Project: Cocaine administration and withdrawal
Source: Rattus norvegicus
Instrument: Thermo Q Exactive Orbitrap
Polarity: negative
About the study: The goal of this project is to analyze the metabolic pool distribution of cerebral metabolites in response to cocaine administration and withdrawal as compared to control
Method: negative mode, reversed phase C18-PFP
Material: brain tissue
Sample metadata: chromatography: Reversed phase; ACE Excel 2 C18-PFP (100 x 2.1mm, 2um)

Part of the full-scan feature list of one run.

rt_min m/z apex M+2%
5.81 700.7 1.0e4 -
5.81 678.9 9.9e3 -
5.81 910.8 8.2e3 -
5.81 437.5 7.9e3 -
5.81 996.7 7.7e3 -
5.82 735.2 1.3e4 -
5.82 883.2 1.3e4 -
5.82 272.8 1.0e4 -
5.82 969.4 1.0e4 -
5.82 942.9 9.7e3 -
5.82 793.5 9.3e3 -
5.82 749.7 8.6e3 -
5.82 764.4 7.9e3 -
5.82 607.1 7.1e3 -
5.82 939.3 6.9e3 -
5.82 848.1 3.4e4 -
5.82 808.2 2.2e4 -
5.82 940.6 1.6e4 -
5.82 869.2 1.5e4 -
5.82 656.5 1.4e4 -
5.82 515.2 1.3e4 -
5.82 854.6 1.2e4 -
5.82 820.8 1.1e4 -
5.82 829.6 8.7e3 -
5.82 823.4 7.6e3 -
5.82 997.2 7.3e3 -
5.82 927.0 7.0e3 -
5.82 838.5 6.7e3 -
5.83 394.1 2.4e4 -
5.83 631.1 1.5e4 -
5.83 912.1 1.3e4 -
5.83 906.5 1.1e4 -
5.83 670.4 1.1e4 -
5.83 799.0 9.0e3 -
5.83 228.3 9.0e3 -
5.83 730.6 7.4e3 -
5.83 343.3 7.2e3 -
5.83 671.9 7.0e3 -
5.83 888.6 6.8e3 -
5.84 349.9 4.2e4 -
